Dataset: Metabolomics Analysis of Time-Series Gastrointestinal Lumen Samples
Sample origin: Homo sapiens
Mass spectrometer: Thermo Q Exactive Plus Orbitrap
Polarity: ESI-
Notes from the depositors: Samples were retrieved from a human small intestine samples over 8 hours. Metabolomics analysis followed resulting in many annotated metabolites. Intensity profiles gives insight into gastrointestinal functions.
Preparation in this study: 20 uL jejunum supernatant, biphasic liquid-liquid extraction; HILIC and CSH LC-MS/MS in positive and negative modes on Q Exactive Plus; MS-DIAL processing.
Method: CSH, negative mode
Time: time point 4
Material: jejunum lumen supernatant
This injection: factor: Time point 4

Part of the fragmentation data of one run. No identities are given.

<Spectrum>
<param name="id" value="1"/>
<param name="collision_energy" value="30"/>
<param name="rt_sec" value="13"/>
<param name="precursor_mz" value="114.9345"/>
<mz>114.934 115.028</mz>
<rel>100 1</rel>
</Spectrum>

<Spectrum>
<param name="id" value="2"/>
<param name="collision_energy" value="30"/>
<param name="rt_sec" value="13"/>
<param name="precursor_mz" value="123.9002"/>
<mz>71.851 98.527 120.251 123.900</mz>
<rel>2 2 2 100</rel>
</Spectrum>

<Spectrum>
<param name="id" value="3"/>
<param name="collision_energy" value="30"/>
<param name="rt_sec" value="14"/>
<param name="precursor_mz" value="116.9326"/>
<mz>73.028 99.924 105.136 116.933</mz>
<rel>3 46 2 100</rel>
</Spectrum>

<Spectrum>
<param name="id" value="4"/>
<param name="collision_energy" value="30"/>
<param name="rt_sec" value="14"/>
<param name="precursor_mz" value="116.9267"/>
<mz>73.029 99.924 116.927</mz>
<rel>2 36 100</rel>
</Spectrum>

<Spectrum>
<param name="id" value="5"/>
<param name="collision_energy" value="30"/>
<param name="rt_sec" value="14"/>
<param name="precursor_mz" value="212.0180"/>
<mz>92.049 134.026 136.042 141.000 146.096 148.111 156.011</mz>
<rel>32 6 25 38 49 100 24</rel>
</Spectrum>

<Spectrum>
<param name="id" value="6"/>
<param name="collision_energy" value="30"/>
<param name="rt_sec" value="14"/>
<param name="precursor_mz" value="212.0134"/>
<mz>92.049 134.026 136.042 141.000 146.096 148.111 156.011</mz>
<rel>33 6 23 31 48 100 23</rel>
</Spectrum>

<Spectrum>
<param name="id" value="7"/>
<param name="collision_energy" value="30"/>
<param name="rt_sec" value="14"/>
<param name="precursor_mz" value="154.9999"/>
<mz>72.991 94.979 139.165</mz>
<rel>100 35 23</rel>
</Spectrum>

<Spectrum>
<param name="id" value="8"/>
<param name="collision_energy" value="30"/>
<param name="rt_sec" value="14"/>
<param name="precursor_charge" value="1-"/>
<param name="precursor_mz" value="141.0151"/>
<mz>95.859 103.897 127.839 141.019</mz>
<rel>77 65 79 100</rel>
</Spectrum>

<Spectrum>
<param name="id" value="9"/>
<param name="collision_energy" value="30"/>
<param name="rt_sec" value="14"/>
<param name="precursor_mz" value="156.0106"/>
<mz>79.979 92.049 156.011</mz>
<rel>4 45 100</rel>
</Spectrum>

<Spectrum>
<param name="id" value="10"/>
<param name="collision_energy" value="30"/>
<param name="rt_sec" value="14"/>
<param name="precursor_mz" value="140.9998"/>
<mz>88.301</mz>
<rel>100</rel>
</Spectrum>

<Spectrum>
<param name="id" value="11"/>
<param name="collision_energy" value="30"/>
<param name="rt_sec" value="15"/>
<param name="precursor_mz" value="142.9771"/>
<mz>90.705 142.977</mz>
<rel>18 100</rel>
</Spectrum>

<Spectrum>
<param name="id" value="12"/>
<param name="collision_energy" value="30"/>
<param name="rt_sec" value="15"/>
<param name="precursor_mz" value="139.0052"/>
<mz>71.173 96.958 118.645 123.881 134.184 139.005</mz>
<rel>10 100 8 7 7 16</rel>
</Spectrum>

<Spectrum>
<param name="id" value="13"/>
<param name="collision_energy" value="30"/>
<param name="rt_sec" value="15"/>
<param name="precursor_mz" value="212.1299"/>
<mz>92.049 134.026 136.042 141.000 146.096 148.111 156.010</mz>
<rel>32 7 24 36 50 100 29</rel>
</Spectrum>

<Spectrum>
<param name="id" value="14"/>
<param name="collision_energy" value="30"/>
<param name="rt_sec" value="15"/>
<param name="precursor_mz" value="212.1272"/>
<mz>92.049 134.027 136.042 141.000 146.096 148.111 156.011</mz>
<rel>31 6 20 32 47 100 22</rel>
</Spectrum>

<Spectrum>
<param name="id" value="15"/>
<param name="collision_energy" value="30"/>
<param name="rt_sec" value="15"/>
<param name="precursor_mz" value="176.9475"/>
<mz>94.979 156.941 158.937 176.947</mz>
<rel>7 100 10 18</rel>
</Spectrum>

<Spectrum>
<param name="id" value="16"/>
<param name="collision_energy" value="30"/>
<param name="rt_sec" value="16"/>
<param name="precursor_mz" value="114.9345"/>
<mz>114.934 115.028</mz>
<rel>100 1</rel>
</Spectrum>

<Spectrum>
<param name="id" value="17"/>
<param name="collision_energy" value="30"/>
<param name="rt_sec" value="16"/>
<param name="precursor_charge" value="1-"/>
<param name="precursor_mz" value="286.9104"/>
<mz>232.923</mz>
<rel>100</rel>
</Spectrum>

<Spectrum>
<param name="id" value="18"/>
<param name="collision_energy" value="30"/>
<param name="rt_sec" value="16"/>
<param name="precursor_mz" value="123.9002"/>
<mz>80.013 81.435 85.228 86.276 123.900</mz>
<rel>2 2 2 2 100</rel>
</Spectrum>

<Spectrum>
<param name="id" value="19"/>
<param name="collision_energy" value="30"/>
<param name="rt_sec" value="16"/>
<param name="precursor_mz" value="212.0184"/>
<mz>92.049 134.026 136.042 141.000 146.096 148.111 156.011</mz>
<rel>31 5 24 35 52 100 22</rel>
</Spectrum>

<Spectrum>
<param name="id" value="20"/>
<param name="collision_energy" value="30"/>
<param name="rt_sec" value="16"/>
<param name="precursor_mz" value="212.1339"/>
<mz>92.049 134.026 136.042 141.000 146.096 148.111 156.011 212.137</mz>
<rel>32 5 26 37 50 100 24 6</rel>
</Spectrum>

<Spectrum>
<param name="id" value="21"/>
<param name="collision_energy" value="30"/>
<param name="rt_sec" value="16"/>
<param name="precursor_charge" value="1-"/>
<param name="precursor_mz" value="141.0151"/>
<mz>110.814 113.662</mz>
<rel>100 84</rel>
</Spectrum>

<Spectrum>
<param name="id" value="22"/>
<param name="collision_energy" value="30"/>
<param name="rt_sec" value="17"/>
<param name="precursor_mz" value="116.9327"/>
<mz>83.085 99.924 116.933</mz>
<rel>2 29 100</rel>
</Spectrum>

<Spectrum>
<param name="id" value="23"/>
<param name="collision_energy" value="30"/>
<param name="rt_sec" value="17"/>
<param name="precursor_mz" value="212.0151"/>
<mz>92.049 136.042 141.000 146.096 148.111 156.011 212.012</mz>
<rel>31 21 34 48 100 22 8</rel>
</Spectrum>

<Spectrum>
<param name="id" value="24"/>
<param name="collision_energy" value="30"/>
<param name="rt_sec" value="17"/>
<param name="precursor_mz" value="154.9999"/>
<mz>72.991</mz>
<rel>100</rel>
</Spectrum>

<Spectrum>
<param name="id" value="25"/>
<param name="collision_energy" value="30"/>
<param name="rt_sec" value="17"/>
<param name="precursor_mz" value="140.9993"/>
<mz>109.529 122.164</mz>
<rel>100 82</rel>
</Spectrum>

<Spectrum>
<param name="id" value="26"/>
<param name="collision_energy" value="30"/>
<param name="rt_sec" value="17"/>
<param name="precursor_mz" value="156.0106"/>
<mz>79.979 92.049 156.011</mz>
<rel>3 42 100</rel>
</Spectrum>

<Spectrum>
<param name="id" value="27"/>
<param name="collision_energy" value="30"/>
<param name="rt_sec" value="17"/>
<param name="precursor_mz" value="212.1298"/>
<mz>92.049 134.026 136.042 141.000 146.096 148.111 156.011</mz>
<rel>29 7 21 31 43 100 20</rel>
</Spectrum>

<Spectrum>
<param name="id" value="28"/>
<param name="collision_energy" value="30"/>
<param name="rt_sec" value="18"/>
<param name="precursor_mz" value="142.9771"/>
<mz>76.736 94.218 94.618 99.666 136.153 142.978</mz>
<rel>20 21 21 25 27 100</rel>
</Spectrum>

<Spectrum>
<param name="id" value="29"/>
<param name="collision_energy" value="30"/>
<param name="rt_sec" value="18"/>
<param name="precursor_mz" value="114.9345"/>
<mz>114.934</mz>
<rel>100</rel>
</Spectrum>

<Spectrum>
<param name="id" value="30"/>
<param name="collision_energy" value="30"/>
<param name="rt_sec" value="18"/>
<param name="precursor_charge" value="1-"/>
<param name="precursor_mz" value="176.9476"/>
<mz>94.979 156.941 158.937 176.947</mz>
<rel>12 100 9 19</rel>
</Spectrum>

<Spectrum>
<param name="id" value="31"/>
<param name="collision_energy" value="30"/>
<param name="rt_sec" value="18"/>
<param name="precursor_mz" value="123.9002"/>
<mz>83.884 109.911 123.900</mz>
<rel>2 2 100</rel>
</Spectrum>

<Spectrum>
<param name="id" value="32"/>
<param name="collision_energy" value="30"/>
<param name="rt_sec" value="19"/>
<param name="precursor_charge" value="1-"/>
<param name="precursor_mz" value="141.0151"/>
<mz>71.892 74.096 77.039 78.915 97.049 100.974 103.879 114.840 128.138 141.019</mz>
<rel>77 75 84 93 77 77 91 74 78 100</rel>
</Spectrum>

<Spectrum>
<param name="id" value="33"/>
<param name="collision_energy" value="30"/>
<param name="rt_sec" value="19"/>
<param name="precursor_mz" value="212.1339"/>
<mz>92.049 134.026 136.042 141.000 146.096 148.111 156.011</mz>
<rel>31 6 25 37 49 100 26</rel>
</Spectrum>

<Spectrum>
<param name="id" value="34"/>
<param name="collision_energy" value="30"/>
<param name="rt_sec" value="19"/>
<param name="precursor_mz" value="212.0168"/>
<mz>92.049 134.027 136.042 141.000 146.096 148.111 156.011</mz>
<rel>29 5 23 33 49 100 22</rel>
</Spectrum>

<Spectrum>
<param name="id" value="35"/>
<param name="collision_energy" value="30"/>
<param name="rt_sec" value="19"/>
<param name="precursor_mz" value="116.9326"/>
<mz>81.707 96.303 99.924 105.687 111.332 116.933</mz>
<rel>2 2 32 2 2 100</rel>
</Spectrum>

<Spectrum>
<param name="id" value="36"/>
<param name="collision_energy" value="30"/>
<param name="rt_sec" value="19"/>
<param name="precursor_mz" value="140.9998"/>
<mz>81.067</mz>
<rel>100</rel>
</Spectrum>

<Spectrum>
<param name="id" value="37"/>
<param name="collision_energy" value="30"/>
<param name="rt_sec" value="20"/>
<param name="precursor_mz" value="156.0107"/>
<mz>78.972 92.049 156.011</mz>
<rel>2 47 100</rel>
</Spectrum>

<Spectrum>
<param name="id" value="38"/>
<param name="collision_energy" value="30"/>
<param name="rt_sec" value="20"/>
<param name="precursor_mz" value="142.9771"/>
<mz>88.917 93.856 142.977</mz>
<rel>26 21 100</rel>
</Spectrum>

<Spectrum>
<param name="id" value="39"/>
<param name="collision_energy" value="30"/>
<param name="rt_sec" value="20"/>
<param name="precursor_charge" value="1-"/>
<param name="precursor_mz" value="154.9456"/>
<mz>72.991 75.961 104.917 154.946</mz>
<rel>1 1 1 100</rel>
</Spectrum>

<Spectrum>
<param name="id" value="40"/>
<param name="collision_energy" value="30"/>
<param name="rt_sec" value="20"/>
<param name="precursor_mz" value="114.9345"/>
<mz>99.056 114.934</mz>
<rel>1 100</rel>
</Spectrum>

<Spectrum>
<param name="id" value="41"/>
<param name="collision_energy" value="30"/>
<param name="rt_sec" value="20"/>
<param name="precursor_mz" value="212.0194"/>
<mz>92.049 134.026 136.042 141.000 146.096 148.111 156.011</mz>
<rel>28 6 22 33 50 100 21</rel>
</Spectrum>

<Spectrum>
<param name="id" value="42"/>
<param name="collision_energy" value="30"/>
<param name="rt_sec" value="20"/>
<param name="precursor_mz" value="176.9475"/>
<mz>94.979 156.941 158.937 176.947</mz>
<rel>8 100 9 17</rel>
</Spectrum>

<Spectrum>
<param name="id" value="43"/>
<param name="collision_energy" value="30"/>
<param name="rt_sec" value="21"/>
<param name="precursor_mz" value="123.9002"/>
<mz>72.433 75.098 83.614 123.900</mz>
<rel>2 2 2 100</rel>
</Spectrum>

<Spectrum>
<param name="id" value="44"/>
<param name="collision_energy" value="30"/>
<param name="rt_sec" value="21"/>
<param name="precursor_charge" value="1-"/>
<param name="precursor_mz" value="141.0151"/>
<mz>116.175 118.286</mz>
<rel>100 99</rel>
</Spectrum>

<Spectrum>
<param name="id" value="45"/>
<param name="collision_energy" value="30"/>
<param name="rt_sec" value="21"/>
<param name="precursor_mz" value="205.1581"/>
<mz>160.933 184.933 203.208 205.158</mz>
<rel>11 3 3 100</rel>
</Spectrum>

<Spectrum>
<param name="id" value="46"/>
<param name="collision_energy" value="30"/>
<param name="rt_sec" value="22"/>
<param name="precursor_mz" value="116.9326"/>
<mz>99.924 116.934</mz>
<rel>20 100</rel>
</Spectrum>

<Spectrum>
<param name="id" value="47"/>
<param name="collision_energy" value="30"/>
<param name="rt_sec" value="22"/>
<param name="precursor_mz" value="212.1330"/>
<mz>92.049 134.026 136.042 141.000 146.096 148.111 156.011</mz>
<rel>33 6 23 31 48 100 22</rel>
</Spectrum>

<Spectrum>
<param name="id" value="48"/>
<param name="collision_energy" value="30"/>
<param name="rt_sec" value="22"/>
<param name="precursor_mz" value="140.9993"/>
<mz>78.745 90.208 92.403 123.758</mz>
<rel>99 100 92 94</rel>
</Spectrum>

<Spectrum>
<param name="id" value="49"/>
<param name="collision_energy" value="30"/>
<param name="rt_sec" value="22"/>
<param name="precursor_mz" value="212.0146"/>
<mz>92.049 136.042 141.000 146.096 148.111 156.011</mz>
<rel>33 23 36 53 100 22</rel>
</Spectrum>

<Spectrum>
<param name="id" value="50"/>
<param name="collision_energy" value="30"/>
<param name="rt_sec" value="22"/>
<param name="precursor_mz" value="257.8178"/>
<mz>178.049 219.844 221.841 257.818</mz>
<rel>18 45 100 5</rel>
</Spectrum>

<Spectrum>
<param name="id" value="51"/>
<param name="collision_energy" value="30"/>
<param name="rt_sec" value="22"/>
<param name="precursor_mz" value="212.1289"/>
<mz>92.049 134.026 136.042 141.000 146.096 148.111 156.011</mz>
<rel>29 5 25 34 49 100 24</rel>
</Spectrum>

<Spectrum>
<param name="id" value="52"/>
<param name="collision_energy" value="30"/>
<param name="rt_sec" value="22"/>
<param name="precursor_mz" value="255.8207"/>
<mz>219.844</mz>
<rel>100</rel>
</Spectrum>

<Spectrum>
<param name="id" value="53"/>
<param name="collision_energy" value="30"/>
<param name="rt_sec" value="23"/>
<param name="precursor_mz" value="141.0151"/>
<mz>102.155 109.513 138.059 141.018</mz>
<rel>62 81 60 100</rel>
</Spectrum>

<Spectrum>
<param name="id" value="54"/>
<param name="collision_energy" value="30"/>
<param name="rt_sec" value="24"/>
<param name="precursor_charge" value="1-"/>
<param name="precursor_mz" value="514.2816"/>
<mz>514.047 514.282 514.427 514.464</mz>
<rel>1 100 1 1</rel>
</Spectrum>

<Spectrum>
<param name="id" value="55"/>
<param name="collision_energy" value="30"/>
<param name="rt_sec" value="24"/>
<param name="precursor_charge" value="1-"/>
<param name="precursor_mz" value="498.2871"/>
<mz>498.113 498.287 498.423 498.460 498.510</mz>
<rel>1 100 1 1 1</rel>
</Spectrum>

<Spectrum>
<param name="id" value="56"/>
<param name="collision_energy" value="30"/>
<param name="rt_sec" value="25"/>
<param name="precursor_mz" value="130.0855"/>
<mz>90.509 130.086</mz>
<rel>2 100</rel>
</Spectrum>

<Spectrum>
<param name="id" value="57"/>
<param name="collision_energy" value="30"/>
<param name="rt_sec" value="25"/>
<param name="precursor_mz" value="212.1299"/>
<mz>92.049 134.026 136.042 141.000 146.096 148.111 156.011</mz>
<rel>29 5 22 31 46 100 22</rel>
</Spectrum>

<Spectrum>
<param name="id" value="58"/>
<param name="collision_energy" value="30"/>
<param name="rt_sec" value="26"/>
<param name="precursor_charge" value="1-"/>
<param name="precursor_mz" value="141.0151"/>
<mz>73.782 94.633 106.981</mz>
<rel>100 89 99</rel>
</Spectrum>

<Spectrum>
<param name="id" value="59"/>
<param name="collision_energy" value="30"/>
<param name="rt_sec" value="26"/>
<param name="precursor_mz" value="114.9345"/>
<mz>78.966 114.934</mz>
<rel>1 100</rel>
</Spectrum>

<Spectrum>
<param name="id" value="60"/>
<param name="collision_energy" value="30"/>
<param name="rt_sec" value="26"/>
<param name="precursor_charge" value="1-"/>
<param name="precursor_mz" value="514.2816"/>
<mz>514.100 514.137 514.282 514.425 514.465 514.513</mz>
<rel>1 1 100 1 1 1</rel>
</Spectrum>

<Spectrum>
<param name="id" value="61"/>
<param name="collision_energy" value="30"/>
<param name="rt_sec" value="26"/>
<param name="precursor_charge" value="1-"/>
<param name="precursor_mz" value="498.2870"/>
<mz>498.150 498.287 498.425 498.462</mz>
<rel>1 100 1 1</rel>
</Spectrum>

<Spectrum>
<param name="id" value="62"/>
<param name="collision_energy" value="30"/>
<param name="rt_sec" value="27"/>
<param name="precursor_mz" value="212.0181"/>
<mz>92.049 134.026 136.042 141.000 146.096 148.111 156.011</mz>
<rel>33 6 26 29 53 100 23</rel>
</Spectrum>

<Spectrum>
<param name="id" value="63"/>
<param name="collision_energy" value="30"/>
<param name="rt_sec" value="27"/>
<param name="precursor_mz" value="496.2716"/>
<mz>93.008 122.962 196.974 304.194 404.861 476.298 496.271</mz>
<rel>1 1 8 1 1 6 100</rel>
</Spectrum>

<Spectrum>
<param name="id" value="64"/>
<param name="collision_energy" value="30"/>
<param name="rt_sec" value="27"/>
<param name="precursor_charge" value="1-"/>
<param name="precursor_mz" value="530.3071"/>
<mz>74.023 448.304 452.276 470.286 530.308</mz>
<rel>22 100 10 23 15</rel>
</Spectrum>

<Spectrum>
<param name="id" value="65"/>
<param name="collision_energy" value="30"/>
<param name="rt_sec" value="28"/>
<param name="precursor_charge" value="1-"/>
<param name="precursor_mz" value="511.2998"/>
<mz>83.023 203.216 310.152 448.306</mz>
<rel>7 7 7 100</rel>
</Spectrum>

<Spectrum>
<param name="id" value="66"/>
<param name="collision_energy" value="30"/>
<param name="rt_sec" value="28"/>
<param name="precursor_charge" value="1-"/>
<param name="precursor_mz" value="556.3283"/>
<mz>139.077 139.091 304.223 498.287 556.328</mz>
<rel>1 1 1 1 100</rel>
</Spectrum>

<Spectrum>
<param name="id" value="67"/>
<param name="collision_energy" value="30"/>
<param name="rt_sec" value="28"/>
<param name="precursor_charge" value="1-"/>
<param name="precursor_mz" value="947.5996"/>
<mz>498.287</mz>
<rel>100</rel>
</Spectrum>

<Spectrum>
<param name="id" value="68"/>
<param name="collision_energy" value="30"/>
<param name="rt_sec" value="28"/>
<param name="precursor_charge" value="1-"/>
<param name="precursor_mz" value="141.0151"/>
<mz>73.497 74.105 80.459 94.048 113.617 115.654</mz>
<rel>80 83 100 98 94 88</rel>
</Spectrum>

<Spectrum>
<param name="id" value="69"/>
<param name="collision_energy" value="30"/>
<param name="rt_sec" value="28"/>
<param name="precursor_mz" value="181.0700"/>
<mz>71.012 73.028 85.028 89.023 101.023 113.023 119.033 160.933 163.059 181.070</mz>
<rel>49 16 10 27 52 9 6 7 8 100</rel>
</Spectrum>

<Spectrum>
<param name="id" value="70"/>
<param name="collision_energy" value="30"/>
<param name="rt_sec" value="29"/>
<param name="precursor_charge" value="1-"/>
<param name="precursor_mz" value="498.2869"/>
<mz>498.114 498.287</mz>
<rel>1 100</rel>
</Spectrum>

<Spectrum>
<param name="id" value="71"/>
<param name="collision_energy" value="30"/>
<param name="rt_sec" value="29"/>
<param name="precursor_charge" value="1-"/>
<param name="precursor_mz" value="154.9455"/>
<mz>72.991 97.862 153.092 154.945</mz>
<rel>1 1 1 100</rel>
</Spectrum>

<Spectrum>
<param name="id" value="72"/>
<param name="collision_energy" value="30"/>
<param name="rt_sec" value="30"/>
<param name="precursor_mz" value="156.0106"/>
<mz>92.049 156.011</mz>
<rel>49 100</rel>
</Spectrum>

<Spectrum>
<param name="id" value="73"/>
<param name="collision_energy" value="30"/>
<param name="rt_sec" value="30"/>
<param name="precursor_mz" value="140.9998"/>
<mz>76.901 87.676</mz>
<rel>98 100</rel>
</Spectrum>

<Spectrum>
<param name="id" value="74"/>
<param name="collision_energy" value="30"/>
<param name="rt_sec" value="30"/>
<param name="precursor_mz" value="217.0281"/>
<mz>89.023 156.942 174.991 181.070</mz>
<rel>8 9 100 7</rel>
</Spectrum>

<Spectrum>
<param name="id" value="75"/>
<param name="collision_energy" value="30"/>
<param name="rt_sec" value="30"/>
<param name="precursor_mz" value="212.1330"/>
<mz>92.049 134.026 136.042 141.000 146.096 148.111 156.011</mz>
<rel>32 5 29 36 53 100 24</rel>
</Spectrum>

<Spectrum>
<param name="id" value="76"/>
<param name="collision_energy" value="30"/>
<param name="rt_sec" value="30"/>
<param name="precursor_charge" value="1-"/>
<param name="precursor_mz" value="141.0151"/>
<mz>71.758 76.155 106.103</mz>
<rel>99 100 96</rel>
</Spectrum>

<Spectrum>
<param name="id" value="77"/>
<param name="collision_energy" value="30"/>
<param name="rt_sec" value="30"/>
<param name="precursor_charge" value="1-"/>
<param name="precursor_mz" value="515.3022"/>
<mz>96.958 128.833 515.302</mz>
<rel>1 1 100</rel>
</Spectrum>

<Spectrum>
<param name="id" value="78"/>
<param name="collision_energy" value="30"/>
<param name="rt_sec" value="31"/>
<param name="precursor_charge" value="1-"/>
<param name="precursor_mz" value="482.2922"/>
<mz>482.125 482.161 482.292 482.420 482.510</mz>
<rel>1 1 100 1 1</rel>
</Spectrum>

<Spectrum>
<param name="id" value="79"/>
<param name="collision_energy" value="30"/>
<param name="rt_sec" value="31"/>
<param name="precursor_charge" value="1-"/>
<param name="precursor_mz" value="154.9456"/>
<mz>91.038 154.946</mz>
<rel>1 100</rel>
</Spectrum>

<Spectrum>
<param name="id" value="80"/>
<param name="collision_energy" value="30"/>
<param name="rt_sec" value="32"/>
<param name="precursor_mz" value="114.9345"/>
<mz>70.066 72.978 87.989 90.968 93.944 96.036 99.009 113.002 114.934</mz>
<rel>1 1 1 1 1 1 1 1 100</rel>
</Spectrum>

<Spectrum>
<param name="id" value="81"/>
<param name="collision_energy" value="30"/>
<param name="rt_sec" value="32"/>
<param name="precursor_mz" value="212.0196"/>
<mz>92.049 136.042 141.000 146.096 148.111 156.011</mz>
<rel>27 20 32 45 100 22</rel>
</Spectrum>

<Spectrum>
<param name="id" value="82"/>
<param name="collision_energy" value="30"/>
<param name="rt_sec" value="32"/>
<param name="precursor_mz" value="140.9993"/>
<mz>72.025 126.004</mz>
<rel>100 98</rel>
</Spectrum>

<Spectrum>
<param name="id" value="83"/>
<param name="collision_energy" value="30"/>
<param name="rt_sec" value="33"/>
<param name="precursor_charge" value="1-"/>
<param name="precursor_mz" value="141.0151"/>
<mz>101.520 104.615</mz>
<rel>100 100</rel>
</Spectrum>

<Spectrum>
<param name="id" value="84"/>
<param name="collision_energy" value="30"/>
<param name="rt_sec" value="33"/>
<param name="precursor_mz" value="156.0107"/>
<mz>79.980 92.049 156.011</mz>
<rel>4 45 100</rel>
</Spectrum>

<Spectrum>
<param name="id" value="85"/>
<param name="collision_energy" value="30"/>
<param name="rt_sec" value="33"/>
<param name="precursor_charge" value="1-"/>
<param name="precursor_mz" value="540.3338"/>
<mz>135.081 196.872 389.002 401.244 540.334</mz>
<rel>1 1 1 1 100</rel>
</Spectrum>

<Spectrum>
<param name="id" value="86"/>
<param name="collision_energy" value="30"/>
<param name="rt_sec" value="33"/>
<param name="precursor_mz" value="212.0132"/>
<mz>92.049 134.026 136.042 141.000 146.096 148.111 156.011 212.011</mz>
<rel>32 5 26 33 46 100 22 7</rel>
</Spectrum>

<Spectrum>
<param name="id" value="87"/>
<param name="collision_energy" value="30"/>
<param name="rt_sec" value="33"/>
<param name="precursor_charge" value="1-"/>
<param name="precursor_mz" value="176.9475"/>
<mz>94.979 156.941 158.937 176.947</mz>
<rel>6 100 10 19</rel>
</Spectrum>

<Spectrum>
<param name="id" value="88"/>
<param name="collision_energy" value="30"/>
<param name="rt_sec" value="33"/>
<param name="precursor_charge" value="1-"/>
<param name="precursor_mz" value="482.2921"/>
<mz>231.816 396.815 414.841 482.292</mz>
<rel>2 2 2 100</rel>
</Spectrum>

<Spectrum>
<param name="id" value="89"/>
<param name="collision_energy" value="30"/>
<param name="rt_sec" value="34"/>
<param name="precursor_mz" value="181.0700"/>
<mz>71.012 73.028 85.028 89.023 98.970 99.005 101.022 160.933 163.059 181.070</mz>
<rel>49 15 6 38 18 5 50 24 7 100</rel>
</Spectrum>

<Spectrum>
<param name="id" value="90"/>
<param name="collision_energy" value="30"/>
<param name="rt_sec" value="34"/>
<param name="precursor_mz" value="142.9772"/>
<mz>86.089 115.054 142.977</mz>
<rel>25 28 100</rel>
</Spectrum>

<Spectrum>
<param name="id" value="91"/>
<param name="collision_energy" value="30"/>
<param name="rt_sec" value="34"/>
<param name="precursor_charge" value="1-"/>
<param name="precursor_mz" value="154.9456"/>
<mz>72.991 92.049 135.002 154.946</mz>
<rel>1 1 1 100</rel>
</Spectrum>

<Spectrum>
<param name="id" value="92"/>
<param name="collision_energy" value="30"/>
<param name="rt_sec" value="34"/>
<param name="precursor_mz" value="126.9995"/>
<mz>70.191 79.373 86.885 94.641</mz>
<rel>84 96 100 89</rel>
</Spectrum>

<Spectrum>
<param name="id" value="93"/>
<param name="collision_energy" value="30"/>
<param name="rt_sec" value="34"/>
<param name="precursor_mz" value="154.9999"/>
<mz>72.991 82.025 105.887</mz>
<rel>100 26 28</rel>
</Spectrum>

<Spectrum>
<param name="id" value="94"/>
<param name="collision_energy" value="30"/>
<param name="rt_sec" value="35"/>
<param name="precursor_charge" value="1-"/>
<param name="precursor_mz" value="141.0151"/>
<mz>115.128</mz>
<rel>100</rel>
</Spectrum>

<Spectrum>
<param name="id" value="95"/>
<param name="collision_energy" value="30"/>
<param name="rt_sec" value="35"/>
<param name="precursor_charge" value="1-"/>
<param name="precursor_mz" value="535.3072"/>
<mz>195.184 203.213 398.300 434.802 535.307</mz>
<rel>1 1 1 2 100</rel>
</Spectrum>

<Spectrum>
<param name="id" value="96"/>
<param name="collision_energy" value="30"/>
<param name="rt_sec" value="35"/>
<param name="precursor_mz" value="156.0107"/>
<mz>79.979 92.049 156.011</mz>
<rel>4 46 100</rel>
</Spectrum>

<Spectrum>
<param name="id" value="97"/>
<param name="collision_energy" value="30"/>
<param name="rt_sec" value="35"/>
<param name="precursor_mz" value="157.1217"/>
<mz>93.052 96.974 98.937 113.925 157.122</mz>
<rel>5 8 4 21 100</rel>
</Spectrum>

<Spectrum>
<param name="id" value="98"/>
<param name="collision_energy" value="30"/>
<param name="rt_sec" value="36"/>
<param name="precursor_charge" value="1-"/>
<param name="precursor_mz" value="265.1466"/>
<mz>96.958 265.147</mz>
<rel>38 100</rel>
</Spectrum>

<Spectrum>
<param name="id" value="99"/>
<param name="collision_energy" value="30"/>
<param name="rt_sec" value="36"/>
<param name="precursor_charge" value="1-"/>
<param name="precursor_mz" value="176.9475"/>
<mz>94.979 156.941 158.937 176.947</mz>
<rel>6 100 10 18</rel>
</Spectrum>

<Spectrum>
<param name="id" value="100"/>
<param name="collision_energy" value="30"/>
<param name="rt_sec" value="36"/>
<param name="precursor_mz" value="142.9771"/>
<mz>93.628 123.445 142.977</mz>
<rel>47 49 100</rel>
</Spectrum>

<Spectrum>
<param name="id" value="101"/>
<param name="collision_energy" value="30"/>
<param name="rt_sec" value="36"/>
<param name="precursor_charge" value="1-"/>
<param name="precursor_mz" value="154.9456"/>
<mz>72.991 113.117 154.946</mz>
<rel>1 1 100</rel>
</Spectrum>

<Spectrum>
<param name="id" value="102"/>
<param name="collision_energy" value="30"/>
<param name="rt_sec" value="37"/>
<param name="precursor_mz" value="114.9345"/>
<mz>75.171 76.071 114.934</mz>
<rel>1 1 100</rel>
</Spectrum>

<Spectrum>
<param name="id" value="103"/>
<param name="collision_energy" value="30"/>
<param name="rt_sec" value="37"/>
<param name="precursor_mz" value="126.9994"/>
<mz>72.870 89.425 94.696</mz>
<rel>89 100 86</rel>
</Spectrum>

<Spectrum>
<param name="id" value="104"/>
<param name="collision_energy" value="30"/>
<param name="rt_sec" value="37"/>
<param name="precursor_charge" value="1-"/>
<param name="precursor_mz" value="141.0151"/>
<mz>72.450 141.018</mz>
<rel>89 100</rel>
</Spectrum>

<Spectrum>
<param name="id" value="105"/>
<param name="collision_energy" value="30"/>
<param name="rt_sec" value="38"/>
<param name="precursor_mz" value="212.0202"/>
<mz>92.049 134.026 136.042 141.000 146.096 148.111 156.011 212.024</mz>
<rel>32 5 24 33 49 100 23 5</rel>
</Spectrum>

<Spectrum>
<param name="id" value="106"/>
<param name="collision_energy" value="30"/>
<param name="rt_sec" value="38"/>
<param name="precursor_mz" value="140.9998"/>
<mz>120.855</mz>
<rel>100</rel>
</Spectrum>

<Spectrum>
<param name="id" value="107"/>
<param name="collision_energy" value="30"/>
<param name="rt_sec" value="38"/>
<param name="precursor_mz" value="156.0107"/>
<mz>78.972 92.049 156.011</mz>
<rel>2 46 100</rel>
</Spectrum>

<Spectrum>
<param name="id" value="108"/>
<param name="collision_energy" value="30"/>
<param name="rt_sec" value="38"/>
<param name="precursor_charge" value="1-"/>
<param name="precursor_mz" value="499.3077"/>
<mz>95.109 96.958 124.876 395.829 416.832 499.307</mz>
<rel>1 1 1 1 1 100</rel>
</Spectrum>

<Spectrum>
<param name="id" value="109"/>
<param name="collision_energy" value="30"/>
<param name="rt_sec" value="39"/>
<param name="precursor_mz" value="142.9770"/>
<mz>83.924 117.978 142.978</mz>
<rel>24 25 100</rel>
</Spectrum>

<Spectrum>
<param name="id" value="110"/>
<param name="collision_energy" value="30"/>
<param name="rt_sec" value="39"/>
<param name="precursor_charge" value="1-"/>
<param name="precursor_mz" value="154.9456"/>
<mz>72.991 75.034 115.951 154.946</mz>
<rel>1 1 1 100</rel>
</Spectrum>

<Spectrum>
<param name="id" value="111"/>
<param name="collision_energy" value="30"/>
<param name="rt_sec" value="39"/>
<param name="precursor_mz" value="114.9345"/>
<mz>74.050 86.370 114.935</mz>
<rel>2 2 100</rel>
</Spectrum>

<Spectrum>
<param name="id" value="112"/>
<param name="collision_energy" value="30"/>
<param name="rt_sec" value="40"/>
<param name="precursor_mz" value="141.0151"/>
<mz>78.105 80.032 81.111 81.964 84.897 87.075 90.936 90.993 94.043 100.959</mz>
<rel>80 76 78 76 76 89 99 100 93 76</rel>
</Spectrum>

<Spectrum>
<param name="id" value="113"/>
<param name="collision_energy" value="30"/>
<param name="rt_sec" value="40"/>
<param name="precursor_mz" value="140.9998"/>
<mz>134.219</mz>
<rel>100</rel>
</Spectrum>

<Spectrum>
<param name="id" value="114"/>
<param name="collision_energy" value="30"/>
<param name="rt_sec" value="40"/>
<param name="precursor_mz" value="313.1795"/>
<mz>213.831 254.907 274.880 276.876 292.892 294.885 313.180</mz>
<rel>2 3 11 14 4 9 100</rel>
</Spectrum>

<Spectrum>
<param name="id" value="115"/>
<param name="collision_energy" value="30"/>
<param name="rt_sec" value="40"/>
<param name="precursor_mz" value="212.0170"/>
<mz>92.049 134.026 136.042 141.000 146.096 148.111 156.011 212.017</mz>
<rel>33 5 23 32 55 100 20 5</rel>
</Spectrum>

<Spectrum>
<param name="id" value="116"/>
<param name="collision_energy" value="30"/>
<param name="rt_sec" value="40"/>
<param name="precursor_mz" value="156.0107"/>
<mz>79.979 92.049 156.011</mz>
<rel>2 47 100</rel>
</Spectrum>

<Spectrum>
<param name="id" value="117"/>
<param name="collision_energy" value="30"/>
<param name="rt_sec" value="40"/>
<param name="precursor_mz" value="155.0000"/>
<mz>72.991</mz>
<rel>100</rel>
</Spectrum>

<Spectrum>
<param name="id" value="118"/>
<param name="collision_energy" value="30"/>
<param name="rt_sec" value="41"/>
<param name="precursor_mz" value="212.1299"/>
<mz>92.049 136.042 141.000 146.096 148.111 156.011</mz>
<rel>30 23 35 53 100 24</rel>
</Spectrum>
